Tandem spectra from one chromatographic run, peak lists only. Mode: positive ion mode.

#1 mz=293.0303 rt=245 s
MZ = 98.059; 98.984; 105.019; 111.010; 113.023; 120.082; 126.055; 129.017; 131.036; 141.018; 184.086; 206.068; 268.899; 270.927
Height = 111; 999; 74; 123; 117; 151; 74; 166; 182; 336; 74; 86; 77; 92

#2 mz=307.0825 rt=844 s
MZ = 97.030; 110.073; 119.031; 135.031; 136.062; 137.063; 152.057; 153.057; 250.095; 268.102
Height = 84; 56; 38; 199; 713; 45; 999; 172; 46; 34

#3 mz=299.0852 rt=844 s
MZ = 111.076; 113.090; 119.036; 129.101; 130.084; 134.064; 136.062; 137.065; 153.075; 158.087; 159.119; 202.134; 257.249; 282.079
Height = 51; 49; 71; 119; 51; 51; 999; 133; 49; 53; 75; 53; 69; 51

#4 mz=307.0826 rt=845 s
MZ = 97.028; 110.037; 119.033; 135.030; 136.031; 136.062; 137.065; 152.057; 153.040; 153.058; 175.125
Height = 90; 54; 54; 174; 35; 550; 105; 999; 88; 175; 43

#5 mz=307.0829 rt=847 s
MZ = 97.029; 120.082; 129.103; 135.031; 136.062; 137.067; 143.090; 147.110; 152.056; 153.061; 198.122; 199.106; 235.120; 298.158
Height = 153; 68; 58; 159; 483; 70; 49; 44; 999; 96; 44; 51; 47; 45

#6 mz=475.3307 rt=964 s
MZ = 114.095; 163.093; 166.101; 195.077; 198.129; 201.124; 221.095; 233.142; 240.092; 245.078; 249.159; 250.162; 251.164; 322.144
Height = 86; 93; 100; 86; 90; 133; 156; 83; 93; 100; 999; 292; 90; 83

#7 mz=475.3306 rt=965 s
MZ = 129.105; 136.076; 155.079; 158.049; 186.132; 187.109; 198.114; 222.116; 223.069; 238.136; 249.157; 250.158; 260.125; 343.161
Height = 130; 61; 74; 66; 59; 74; 76; 61; 79; 69; 999; 172; 61; 88

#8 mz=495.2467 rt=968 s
MZ = 114.093; 116.076; 120.076; 158.963; 166.084; 175.128; 196.118; 213.161; 249.155; 259.114; 260.121; 279.137; 361.155; 422.162
Height = 149; 101; 112; 93; 145; 112; 119; 130; 224; 999; 209; 97; 112; 104

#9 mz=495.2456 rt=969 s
MZ = 136.074; 173.089; 183.148; 200.146; 205.098; 213.157; 234.129; 249.159; 259.115; 260.116; 263.113; 314.132; 331.681; 450.195
Height = 102; 99; 120; 96; 93; 102; 120; 150; 999; 174; 96; 84; 84; 93

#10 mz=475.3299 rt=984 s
MZ = 129.103; 130.050; 136.072; 159.075; 187.066; 195.111; 197.088; 202.122; 231.041; 231.061; 247.102; 249.157; 250.158; 472.244
Height = 115; 178; 122; 166; 137; 152; 92; 92; 122; 122; 92; 999; 211; 92

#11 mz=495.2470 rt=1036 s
MZ = 95.065; 128.113; 129.041; 129.098; 181.163; 185.160; 198.116; 201.125; 208.087; 213.126; 244.169; 259.115; 260.116; 263.145
Height = 90; 86; 97; 161; 82; 82; 86; 82; 90; 82; 94; 999; 277; 86

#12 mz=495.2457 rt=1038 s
MZ = 112.111; 143.088; 160.096; 171.110; 185.054; 218.083; 231.062; 259.115; 260.119; 270.136; 283.152; 314.196; 379.189; 382.133
Height = 48; 72; 57; 110; 55; 51; 67; 999; 177; 48; 48; 48; 48; 57

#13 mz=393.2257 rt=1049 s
MZ = 112.076; 120.083; 128.107; 166.084; 183.112; 198.109; 214.108; 221.094; 225.159; 229.157; 230.137; 232.117; 271.177; 355.183
Height = 562; 154; 999; 150; 154; 154; 138; 206; 133; 154; 170; 133; 178; 142

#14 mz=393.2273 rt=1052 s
MZ = 112.075; 114.090; 120.083; 128.107; 129.109; 149.025; 158.132; 201.127; 229.147; 230.140; 231.171; 232.118; 259.097; 355.187
Height = 273; 153; 142; 999; 86; 106; 86; 109; 131; 109; 92; 128; 106; 95

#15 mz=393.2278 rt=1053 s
MZ = 118.087; 128.107; 129.109; 142.081; 160.098; 164.107; 165.106; 212.127; 213.018; 230.139; 231.169; 263.174; 273.179; 309.192
Height = 82; 999; 167; 89; 71; 140; 94; 112; 69; 326; 118; 82; 71; 76

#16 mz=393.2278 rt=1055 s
MZ = 114.092; 120.083; 128.108; 129.111; 149.025; 164.107; 190.064; 194.124; 212.129; 227.176; 230.141; 231.169; 232.178; 273.175
Height = 118; 101; 999; 141; 91; 113; 74; 86; 109; 104; 148; 106; 79; 81

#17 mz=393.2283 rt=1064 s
MZ = 114.092; 115.094; 120.082; 128.107; 132.104; 136.076; 139.094; 150.093; 160.098; 174.114; 198.111; 216.125; 227.174; 230.137
Height = 999; 139; 223; 790; 150; 139; 124; 157; 135; 128; 183; 241; 198; 128

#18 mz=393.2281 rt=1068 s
MZ = 100.111; 108.046; 114.091; 128.107; 132.102; 146.120; 174.113; 180.106; 212.126; 216.125; 217.129; 230.138; 248.147; 309.179
Height = 90; 88; 999; 955; 185; 125; 111; 90; 132; 139; 95; 127; 104; 123

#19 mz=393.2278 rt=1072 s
MZ = 114.091; 127.039; 128.107; 129.111; 132.101; 150.092; 164.107; 174.112; 198.110; 212.128; 216.122; 217.130; 273.181; 309.183
Height = 999; 81; 917; 85; 168; 96; 96; 116; 82; 122; 179; 94; 133; 196

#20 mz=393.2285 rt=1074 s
MZ = 114.091; 115.095; 128.107; 129.109; 132.102; 150.092; 160.096; 194.119; 216.123; 227.177; 230.136; 231.169; 273.181; 309.184
Height = 778; 101; 999; 148; 120; 100; 144; 131; 290; 88; 208; 157; 126; 138

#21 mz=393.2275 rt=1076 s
MZ = 114.092; 128.107; 129.111; 150.093; 156.067; 164.104; 198.112; 212.129; 216.123; 227.177; 230.141; 231.144; 273.180; 309.179
Height = 404; 999; 57; 57; 71; 64; 46; 87; 86; 81; 246; 51; 87; 43

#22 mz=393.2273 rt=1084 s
MZ = 114.091; 115.095; 126.057; 127.040; 132.101; 149.023; 150.089; 174.111; 180.102; 188.123; 198.111; 212.128; 216.125; 309.182
Height = 999; 220; 148; 152; 192; 139; 315; 204; 87; 133; 186; 111; 220; 155

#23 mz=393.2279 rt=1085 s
MZ = 112.115; 114.092; 115.093; 120.084; 149.023; 174.118; 198.114; 216.123; 227.171; 230.141; 231.169; 273.181; 309.179; 310.187
Height = 61; 999; 73; 89; 54; 67; 71; 200; 65; 65; 83; 67; 123; 65

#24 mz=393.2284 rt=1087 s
MZ = 114.092; 115.093; 128.108; 150.091; 156.065; 174.110; 187.091; 212.128; 216.124; 217.095; 231.168; 236.067; 273.188; 309.184
Height = 999; 132; 87; 181; 72; 153; 55; 60; 230; 64; 79; 64; 85; 72

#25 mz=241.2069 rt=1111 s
MZ = 95.086; 121.101; 123.117; 124.119; 139.110; 140.143; 167.107; 185.117; 203.129
Height = 70; 76; 999; 103; 86; 174; 31; 53; 82

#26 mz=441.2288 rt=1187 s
MZ = 120.082; 128.107; 129.112; 156.066; 164.108; 166.085; 208.094; 212.126; 230.132; 231.143; 256.045; 321.178; 322.200; 357.182
Height = 105; 999; 144; 133; 97; 114; 105; 94; 117; 89; 75; 92; 78; 94

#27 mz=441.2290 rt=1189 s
MZ = 101.116; 105.072; 127.037; 128.107; 129.111; 143.057; 162.093; 164.108; 166.087; 194.117; 230.144; 231.148; 321.183; 357.176
Height = 72; 72; 72; 999; 171; 72; 84; 75; 162; 120; 297; 123; 117; 81

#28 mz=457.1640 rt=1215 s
MZ = 120.075; 154.161; 166.052; 218.098; 255.077; 280.092; 284.093; 311.134; 325.117; 365.108; 383.122; 431.211; 455.188; 457.158
Height = 65; 71; 62; 68; 62; 65; 65; 62; 83; 160; 111; 74; 71; 999

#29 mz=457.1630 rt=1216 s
MZ = 136.034; 177.041; 183.068; 183.146; 184.044; 222.125; 239.089; 270.980; 272.051; 281.151; 314.110; 365.107; 383.118; 457.158
Height = 81; 64; 67; 70; 62; 64; 70; 67; 67; 62; 64; 109; 84; 999

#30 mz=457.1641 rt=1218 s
MZ = 139.092; 140.045; 161.131; 201.097; 265.048; 267.111; 291.123; 299.109; 318.940; 349.139; 365.118; 383.122; 409.246; 457.159
Height = 66; 58; 58; 55; 61; 61; 72; 61; 64; 64; 66; 104; 61; 999

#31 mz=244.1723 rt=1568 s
MZ = 93.069; 121.097; 130.065; 131.074; 145.052; 158.062; 159.068; 160.070; 170.055; 172.075; 173.081; 184.075; 186.088; 244.169
Height = 59; 72; 56; 62; 92; 72; 999; 231; 59; 164; 92; 360; 59; 778

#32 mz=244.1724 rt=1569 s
MZ = 105.866; 131.051; 159.069; 160.071; 161.071; 172.077; 173.080; 184.074; 185.083; 186.090; 187.088; 198.092; 242.154; 244.171
Height = 75; 69; 999; 219; 66; 458; 213; 360; 202; 207; 69; 83; 107; 665

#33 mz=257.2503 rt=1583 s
MZ = 116.051; 120.046; 130.066; 144.045; 158.060; 159.068; 162.055; 172.076; 175.061; 176.069; 186.092; 200.107; 214.122; 242.154
Height = 37; 45; 68; 53; 98; 999; 218; 269; 124; 36; 288; 50; 39; 39

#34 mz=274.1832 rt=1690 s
MZ = 116.047; 130.066; 144.043; 147.068; 158.060; 159.067; 160.070; 162.055; 163.057; 172.072; 173.075; 175.068; 186.091; 214.124
Height = 72; 55; 94; 61; 99; 999; 85; 270; 72; 424; 129; 96; 352; 88

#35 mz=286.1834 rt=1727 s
MZ = 146.061; 158.058; 159.065; 160.074; 162.055; 172.076; 174.053; 175.065; 176.073; 183.067; 184.076; 198.091; 240.136; 286.179
Height = 195; 305; 517; 203; 351; 459; 215; 197; 253; 282; 322; 999; 267; 581

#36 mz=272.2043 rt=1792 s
MZ = 130.066; 159.068; 160.073; 168.082; 172.076; 173.082; 184.076; 185.083; 186.090; 198.091; 270.186; 272.201
Height = 21; 588; 102; 41; 245; 69; 279; 201; 85; 32; 173; 999

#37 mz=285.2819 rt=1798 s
MZ = 130.062; 144.045; 158.056; 159.068; 162.055; 172.076; 173.081; 175.063; 184.077; 186.092; 200.107; 214.127; 228.140; 242.153
Height = 68; 82; 84; 999; 250; 228; 86; 53; 86; 330; 84; 76; 107; 98

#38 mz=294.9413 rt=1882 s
MZ = 105.032; 118.068; 130.065; 146.962; 158.060; 159.066; 159.101; 160.073; 172.076; 173.083; 184.080; 186.088; 198.088; 212.114
Height = 83; 83; 134; 76; 127; 999; 79; 141; 723; 114; 114; 110; 114; 79

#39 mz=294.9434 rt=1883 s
MZ = 119.960; 144.084; 158.061; 159.069; 160.077; 172.076; 173.082; 184.073; 185.087; 186.092; 198.092; 199.103; 212.114; 277.076
Height = 72; 69; 206; 999; 69; 796; 321; 272; 128; 170; 177; 95; 72; 72

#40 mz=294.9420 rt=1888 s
MZ = 116.049; 158.060; 159.068; 160.077; 172.076; 173.083; 184.073; 185.086; 186.095; 198.080; 199.096; 211.102; 226.116; 256.190
Height = 52; 52; 999; 130; 664; 160; 62; 132; 52; 52; 98; 52; 52; 62

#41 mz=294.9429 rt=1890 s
MZ = 116.010; 117.960; 159.068; 160.075; 172.076; 183.071; 184.077; 185.081; 197.826; 199.098; 212.107; 214.126; 215.884; 256.206
Height = 107; 107; 999; 121; 737; 72; 169; 86; 72; 72; 72; 124; 76; 76

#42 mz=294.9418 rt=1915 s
MZ = 121.051; 158.059; 158.964; 159.068; 160.076; 172.076; 185.087; 186.091; 197.072; 198.093; 200.111; 210.091; 212.111; 224.111
Height = 91; 148; 96; 794; 263; 999; 177; 272; 105; 191; 139; 167; 96; 100

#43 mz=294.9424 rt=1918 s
MZ = 129.064; 130.065; 145.057; 159.068; 160.078; 172.075; 173.085; 184.073; 186.090; 210.089; 212.108; 213.124; 228.130; 254.277
Height = 94; 149; 100; 999; 71; 818; 168; 110; 178; 71; 71; 81; 78; 68

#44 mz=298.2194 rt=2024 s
MZ = 90.118; 117.954; 159.067; 170.060; 172.077; 174.095; 177.171; 184.076; 185.033; 185.082; 186.089; 198.091; 263.055; 298.216
Height = 53; 67; 389; 55; 266; 67; 53; 511; 55; 583; 211; 153; 55; 999

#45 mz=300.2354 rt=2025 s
MZ = 68.969; 69.920; 135.119; 159.068; 160.069; 172.076; 173.080; 184.076; 185.081; 185.110; 186.091; 198.085; 256.174; 298.217
Height = 112; 112; 126; 999; 257; 537; 285; 850; 485; 126; 210; 149; 126; 966

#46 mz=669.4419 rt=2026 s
MZ = 117.057; 138.055; 147.067; 168.067; 171.137; 189.146; 204.086; 257.099; 275.109; 293.118; 294.122; 341.268; 359.275; 503.252
Height = 351; 648; 360; 531; 486; 999; 657; 270; 279; 351; 369; 396; 756; 306

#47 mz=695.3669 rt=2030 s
MZ = 138.057; 153.129; 158.960; 200.955; 210.083; 251.052; 263.194; 294.943; 356.906; 522.775; 525.230; 526.230; 527.234; 543.215
Height = 77; 66; 69; 54; 66; 69; 57; 54; 57; 69; 999; 361; 149; 83

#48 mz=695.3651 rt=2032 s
MZ = 171.135; 233.111; 234.124; 251.053; 413.274; 477.208; 525.227; 525.596; 526.232; 527.231; 543.227; 544.234; 695.358
Height = 38; 50; 48; 52; 40; 40; 999; 52; 280; 34; 48; 40; 302

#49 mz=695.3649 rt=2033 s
MZ = 252.056; 263.194; 323.924; 359.167; 379.177; 385.239; 397.292; 499.525; 525.164; 525.228; 526.233; 527.233; 543.222; 695.355
Height = 39; 41; 45; 41; 39; 39; 53; 55; 60; 999; 189; 33; 55; 450

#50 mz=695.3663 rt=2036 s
MZ = 90.065; 108.087; 172.993; 215.107; 221.157; 233.043; 288.922; 525.228; 526.231; 527.250; 561.128; 660.659; 674.385; 695.365
Height = 51; 51; 56; 72; 70; 65; 51; 999; 232; 107; 44; 49; 44; 613

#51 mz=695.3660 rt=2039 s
MZ = 127.060; 141.067; 251.056; 315.118; 525.230; 526.236; 634.678; 693.430; 695.360
Height = 46; 42; 82; 42; 999; 285; 42; 42; 424

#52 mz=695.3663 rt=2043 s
MZ = 158.960; 215.104; 233.115; 251.049; 317.145; 379.180; 417.074; 519.310; 525.227; 526.229; 527.219
Height = 35; 35; 46; 46; 37; 42; 35; 37; 999; 227; 41

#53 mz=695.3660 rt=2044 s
MZ = 147.099; 251.051; 271.113; 349.149; 380.210; 385.220; 410.147; 420.908; 525.226; 526.237; 527.181; 528.279; 600.156; 612.568
Height = 53; 117; 46; 46; 48; 41; 51; 60; 999; 207; 76; 53; 44; 44

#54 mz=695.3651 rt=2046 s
MZ = 97.102; 104.987; 158.953; 251.048; 288.928; 315.098; 357.145; 385.232; 525.226; 525.299; 526.233; 527.230; 585.160; 695.357
Height = 84; 80; 73; 113; 131; 69; 77; 51; 999; 80; 244; 179; 73; 725

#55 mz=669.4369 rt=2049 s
MZ = 103.041; 138.052; 147.064; 153.130; 168.065; 169.069; 171.138; 186.080; 189.149; 204.085; 264.273; 275.114; 359.283; 366.138
Height = 257; 695; 352; 485; 590; 304; 533; 333; 590; 742; 257; 457; 999; 352

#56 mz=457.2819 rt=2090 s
MZ = 121.012; 157.093; 179.070; 185.072; 185.893; 197.129; 313.159; 457.277
Height = 65; 71; 65; 86; 65; 71; 118; 999

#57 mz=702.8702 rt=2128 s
MZ = 113.128; 139.153; 158.967; 226.952; 227.957; 264.101; 265.998; 294.935; 296.947; 362.922; 365.144; 553.318; 699.392; 700.388
Height = 74; 88; 215; 999; 120; 85; 81; 148; 85; 272; 131; 81; 176; 85

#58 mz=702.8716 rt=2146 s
MZ = 108.938; 133.089; 158.962; 226.951; 227.197; 227.953; 228.962; 294.940; 295.936; 362.919; 363.945; 430.918; 499.978
Height = 75; 150; 292; 999; 138; 67; 87; 51; 150; 51; 75; 201; 75

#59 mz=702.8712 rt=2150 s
MZ = 90.979; 133.084; 158.965; 226.952; 227.956; 251.116; 277.221; 294.938; 301.218; 339.297; 362.927; 430.913; 499.912; 529.474
Height = 68; 86; 474; 999; 72; 75; 72; 295; 68; 72; 129; 162; 75; 75

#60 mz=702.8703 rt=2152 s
MZ = 108.087; 121.095; 157.141; 158.965; 177.091; 226.826; 226.952; 227.204; 227.957; 256.979; 294.939; 308.288; 319.007; 362.928
Height = 75; 81; 71; 301; 68; 78; 999; 81; 119; 98; 142; 81; 88; 250

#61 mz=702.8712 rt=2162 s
MZ = 158.966; 221.039; 226.793; 226.951; 227.962; 268.188; 294.939; 295.948; 362.926; 408.276; 430.916; 498.924; 539.524; 700.383
Height = 163; 55; 53; 999; 73; 58; 223; 55; 251; 40; 65; 58; 50; 53

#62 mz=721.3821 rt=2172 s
MZ = 134.999; 158.966; 184.075; 242.920; 243.937; 251.053; 465.372; 481.221; 525.225; 526.229; 526.282; 540.876; 543.249; 721.378
Height = 127; 90; 90; 82; 119; 115; 94; 86; 999; 450; 86; 82; 98; 262

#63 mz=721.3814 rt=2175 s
MZ = 127.111; 184.077; 226.948; 255.153; 283.172; 291.226; 294.721; 421.203; 448.053; 525.231; 526.234; 527.234; 662.454; 721.377
Height = 71; 142; 79; 75; 105; 210; 71; 86; 71; 999; 348; 165; 71; 389

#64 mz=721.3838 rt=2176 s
MZ = 133.088; 177.121; 200.964; 221.143; 226.955; 265.165; 291.226; 292.230; 335.258; 404.910; 430.938; 525.230; 526.231; 527.245
Height = 181; 81; 66; 66; 125; 59; 150; 69; 69; 62; 62; 999; 259; 91

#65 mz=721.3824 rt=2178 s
MZ = 133.089; 149.137; 175.098; 209.118; 226.957; 251.047; 273.213; 315.126; 317.004; 348.916; 525.229; 526.230; 543.251; 721.372
Height = 54; 56; 76; 59; 107; 78; 54; 54; 54; 54; 999; 315; 54; 462

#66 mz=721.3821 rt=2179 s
MZ = 133.087; 184.070; 215.107; 226.953; 242.921; 251.058; 255.156; 379.212; 412.257; 525.228; 526.233; 527.238; 577.546; 721.376
Height = 181; 71; 68; 91; 133; 94; 71; 68; 74; 999; 239; 126; 71; 420

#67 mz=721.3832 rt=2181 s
MZ = 121.065; 133.083; 158.966; 164.118; 177.113; 179.119; 242.928; 243.934; 315.191; 362.927; 379.173; 525.227; 526.231; 577.508
Height = 66; 108; 57; 57; 63; 66; 57; 54; 57; 54; 80; 999; 134; 74

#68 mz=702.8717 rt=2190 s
MZ = 147.042; 158.962; 167.051; 226.952; 227.954; 294.940; 339.183; 362.928; 381.147; 408.273; 430.909; 499.881; 504.220; 660.322
Height = 65; 351; 68; 999; 65; 110; 57; 175; 57; 71; 57; 57; 57; 59

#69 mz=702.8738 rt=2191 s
MZ = 158.963; 223.062; 226.950; 227.955; 294.942; 295.940; 296.933; 362.928; 414.298; 428.288; 430.914; 563.510; 699.369
Height = 129; 46; 999; 34; 154; 44; 46; 329; 51; 56; 78; 37; 61

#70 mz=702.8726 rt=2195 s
MZ = 158.965; 221.142; 226.951; 227.200; 227.953; 294.941; 295.937; 362.926; 363.929; 430.913; 451.887; 498.894; 566.888
Height = 168; 50; 999; 47; 45; 73; 31; 366; 61; 71; 47; 83; 33

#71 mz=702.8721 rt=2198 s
MZ = 158.964; 225.068; 226.952; 227.951; 228.954; 289.040; 294.938; 299.058; 313.258; 362.930; 407.285; 430.917; 468.909; 498.895
Height = 164; 58; 999; 48; 79; 64; 194; 70; 58; 215; 45; 103; 58; 42

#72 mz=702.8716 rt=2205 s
MZ = 158.963; 226.951; 227.955; 294.937; 315.106; 362.932; 408.326; 430.918; 529.253; 553.351; 564.521; 699.394; 699.441; 700.405
Height = 145; 999; 103; 215; 81; 204; 48; 57; 68; 53; 48; 110; 61; 72

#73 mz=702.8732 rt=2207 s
MZ = 158.965; 226.952; 227.958; 294.936; 307.302; 315.086; 315.142; 362.926; 407.274; 408.275; 428.211; 430.921; 699.401; 700.397
Height = 175; 999; 67; 101; 46; 48; 69; 292; 64; 78; 46; 103; 76; 135

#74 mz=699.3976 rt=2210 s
MZ = 158.965; 161.020; 226.950; 227.206; 227.959; 255.232; 294.935; 315.107; 362.930; 407.272; 430.915; 492.899; 553.325; 699.400
Height = 244; 75; 999; 79; 75; 75; 212; 75; 307; 185; 153; 110; 79; 417

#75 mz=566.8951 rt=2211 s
MZ = 158.965; 160.970; 226.952; 227.957; 228.945; 252.877; 256.269; 294.940; 295.113; 298.917; 370.186; 432.314; 531.494; 565.355
Height = 537; 79; 999; 79; 75; 68; 68; 147; 72; 86; 75; 75; 68; 86

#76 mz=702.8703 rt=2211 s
MZ = 158.964; 226.951; 227.957; 228.957; 294.940; 315.109; 362.926; 394.345; 407.314; 408.280; 430.918; 529.252; 699.392; 700.404
Height = 194; 999; 95; 46; 277; 52; 186; 44; 48; 52; 57; 71; 52; 54

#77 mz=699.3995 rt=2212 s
MZ = 115.074; 158.965; 180.144; 185.882; 226.952; 294.943; 315.088; 315.123; 362.927; 407.270; 421.236; 430.904; 554.352; 699.392
Height = 61; 245; 58; 61; 999; 211; 58; 53; 198; 145; 55; 127; 55; 282

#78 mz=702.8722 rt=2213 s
MZ = 158.963; 184.076; 226.951; 227.954; 272.967; 294.939; 315.091; 362.925; 369.158; 407.269; 430.913; 498.911; 699.391; 700.401
Height = 273; 65; 999; 68; 72; 192; 65; 225; 62; 111; 117; 65; 101; 94

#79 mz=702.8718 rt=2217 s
MZ = 97.098; 158.966; 184.068; 200.083; 226.951; 227.956; 228.955; 294.940; 362.431; 362.926; 429.104; 430.923; 498.907; 700.389
Height = 56; 78; 45; 49; 999; 45; 56; 216; 49; 240; 45; 66; 94; 38

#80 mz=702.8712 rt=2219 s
MZ = 90.979; 153.094; 158.967; 184.070; 226.951; 227.952; 294.940; 362.927; 363.931; 366.146; 430.913; 475.985; 498.910; 699.367
Height = 51; 70; 97; 49; 999; 46; 306; 150; 44; 46; 274; 53; 39; 58

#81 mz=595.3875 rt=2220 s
MZ = 209.078; 226.951; 339.183; 355.060; 481.427; 525.286; 526.290; 592.352; 595.380
Height = 69; 62; 62; 92; 65; 46; 82; 49; 999

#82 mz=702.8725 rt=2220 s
MZ = 158.958; 159.962; 200.953; 226.952; 227.952; 294.939; 311.280; 362.929; 379.161; 430.919; 431.917; 565.304
Height = 216; 73; 96; 999; 150; 235; 77; 320; 85; 50; 73; 96

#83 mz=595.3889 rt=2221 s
MZ = 271.988; 333.189; 415.228; 493.330; 510.271; 593.366
Height = 904; 904; 952; 999; 619; 952

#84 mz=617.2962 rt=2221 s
MZ = 133.095; 137.114; 355.160; 367.180; 379.170; 380.172; 382.186; 385.237; 405.337; 481.247; 537.362; 549.068; 549.301; 550.309
Height = 67; 64; 71; 64; 999; 253; 67; 67; 64; 88; 71; 71; 496; 230

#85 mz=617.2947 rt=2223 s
MZ = 104.989; 133.088; 261.882; 294.935; 318.896; 345.244; 379.169; 380.172; 385.230; 403.234; 467.241; 468.220; 549.304; 550.311
Height = 55; 65; 50; 62; 47; 52; 999; 254; 50; 57; 110; 77; 493; 140

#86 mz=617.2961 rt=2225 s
MZ = 111.042; 215.103; 226.952; 336.187; 379.169; 380.175; 381.175; 385.243; 467.243; 468.233; 481.257; 549.303; 550.299; 551.305
Height = 51; 60; 49; 47; 999; 269; 69; 51; 107; 69; 49; 376; 145; 73

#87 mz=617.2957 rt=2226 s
MZ = 153.126; 261.136; 337.234; 345.219; 352.248; 379.169; 380.172; 382.181; 385.234; 417.189; 467.233; 549.302; 550.306; 551.304
Height = 37; 43; 37; 37; 37; 999; 422; 45; 101; 45; 89; 513; 171; 109

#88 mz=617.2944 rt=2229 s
MZ = 104.993; 126.972; 132.091; 158.963; 215.106; 379.171; 380.177; 467.243; 468.237; 549.301; 550.308; 551.307; 578.534; 615.339
Height = 43; 41; 35; 41; 83; 999; 178; 100; 46; 432; 195; 41; 39; 39

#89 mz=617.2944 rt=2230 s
MZ = 115.074; 149.020; 184.095; 282.259; 379.170; 380.175; 381.177; 397.185; 467.227; 549.301; 549.466; 550.305; 551.311; 552.306
Height = 44; 48; 48; 56; 999; 322; 73; 60; 60; 511; 44; 139; 106; 44

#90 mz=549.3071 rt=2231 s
MZ = 215.101; 233.110; 379.171; 380.175; 381.175; 549.303
Height = 35; 32; 999; 191; 46; 43

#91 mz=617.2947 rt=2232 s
MZ = 104.996; 245.146; 281.008; 295.144; 297.103; 321.727; 345.197; 351.139; 379.170; 380.173; 466.906; 467.231; 549.304; 550.294
Height = 53; 51; 51; 56; 61; 58; 56; 86; 999; 351; 63; 76; 283; 182

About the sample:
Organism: Pseudomonas aeruginosa
Acquired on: maXis
Preparation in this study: Bacterial cultures extracted and analysed by LC-MS/MS on a Bruker maXis qTOF.
Strain: PAO1 phzF2 transposon mutant
Treatment: phenazine-1-carboxylic acid
Genotype: phzF2 transposon insertion mutant
Dataset: Paeruginosa PAO1 - PhzF2 metabolomics
